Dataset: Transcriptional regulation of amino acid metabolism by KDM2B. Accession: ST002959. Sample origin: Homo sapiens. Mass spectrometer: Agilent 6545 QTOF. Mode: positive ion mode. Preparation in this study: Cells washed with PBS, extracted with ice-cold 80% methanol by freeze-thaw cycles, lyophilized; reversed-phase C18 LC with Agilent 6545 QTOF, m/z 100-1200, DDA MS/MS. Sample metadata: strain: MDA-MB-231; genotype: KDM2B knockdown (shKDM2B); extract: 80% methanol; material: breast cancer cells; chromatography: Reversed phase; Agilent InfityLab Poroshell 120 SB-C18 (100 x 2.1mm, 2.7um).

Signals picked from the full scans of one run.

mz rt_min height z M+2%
345.226 15.14 4.5e5 - -
333.118 15.14 3.1e5 - -
288.195 15.14 1.9e5 - -
485.122 15.14 1.8e5 - -
362.252 15.15 5.6e5 1 -
360.180 15.15 4.5e5 1 -
315.252 15.15 2.0e5 - -
285.241 15.15 1.8e5 - -
388.211 15.15 1.7e5 - -
281.247 15.15 1.7e5 - -
197.189 15.15 1.5e5 - -
483.143 15.15 1.4e5 - -
227.200 15.16 4.1e5 - -
315.092 15.16 3.3e5 - -
267.267 15.16 2.2e5 - -
334.115 15.16 2.1e5 - -
221.153 15.16 1.5e5 - -
286.237 15.17 2.0e5 - -
449.099 15.18 2.8e5 1 -
527.042 15.18 2.5e5 1 -
318.299 15.20 7.1e5 - -
472.173 15.20 3.2e5 1 -
274.200 15.21 3.0e5 - -
262.201 15.22 2.7e5 - -
104.075 15.23 2.8e5 - -
225.184 15.24 5.0e5 - -
295.226 15.25 3.8e5 - -
346.134 15.25 1.8e5 - -
360.149 15.26 2.2e5 - -
317.267 15.26 2.0e5 - -
299.257 15.26 1.7e5 - -
301.188 15.28 1.2e6 - -
352.295 15.28 1.0e6 1 -
163.111 15.28 6.3e5 - -
366.274 15.28 6.2e5 1 -
379.131 15.28 5.4e5 1 -
302.232 15.28 3.0e5 - -
285.205 15.28 2.8e5 - -
363.158 15.28 1.9e5 - -
272.258 15.29 2.0e5 - -
131.010 15.29 1.7e5 - -
197.189 15.29 1.6e5 - -
291.194 15.30 1.2e6 1 -
297.081 15.30 1.2e6 - -
221.117 15.30 9.8e5 1 -
191.085 15.30 9.6e5 - -
147.044 15.30 3.7e5 - -
374.340 15.30 2.9e5 - -
203.106 15.30 1.7e5 - -
294.242 15.31 3.6e5 - -
193.158 15.31 3.4e5 - -
300.289 15.31 2.0e5 - -
240.214 15.31 1.8e5 - -
297.289 15.33 9.3e5 - -
273.205 15.33 7.1e5 - -
276.216 15.33 3.1e5 - -
274.273 15.33 2.2e5 - -
536.477 15.33 2.0e5 - -
329.315 15.33 1.5e5 - -
515.549 15.35 7.3e5 1 -
282.205 15.35 2.2e5 - -
411.122 15.36 2.6e5 1 -
284.294 15.39 2.5e5 - -
288.195 15.39 2.0e5 - -
257.210 15.40 1.4e6 - -
302.268 15.40 3.7e5 1 -
526.300 15.40 1.9e5 1 -
299.078 15.40 1.7e5 - -
143.070 15.40 1.6e5 - -
274.236 15.42 6.7e5 1 -
413.229 15.42 1.5e5 - -
418.244 15.42 1.5e5 - -
388.210 15.43 6.8e5 1 -
432.387 15.43 2.2e5 - -
458.180 15.44 9.4e5 1 -
256.263 15.44 3.0e5 - -
173.132 15.45 1.5e5 - -
209.153 15.46 3.0e5 - -
362.290 15.46 2.5e5 - -
298.081 15.46 2.3e5 - -
450.320 15.46 1.7e5 - -
270.242 15.46 1.5e5 - -
431.383 15.47 7.7e5 - -
272.293 15.47 1.8e5 - -
251.200 15.47 1.6e5 - -
297.289 15.49 1.2e6 1 -
290.231 15.49 5.9e5 1 -
301.236 15.49 4.2e5 - -
287.221 15.49 2.7e5 - -
203.142 15.49 2.0e5 - -
221.153 15.50 8.3e5 1 -
311.305 15.50 6.1e5 - -
288.252 15.51 8.8e5 1 -
443.112 15.51 3.1e5 1 -
452.321 15.51 2.9e5 1 -
497.159 15.51 1.9e5 1 -
83.086 15.51 1.7e5 - -
426.320 15.52 4.3e5 - -
315.307 15.53 1.7e5 - -
299.232 15.53 1.6e5 - -
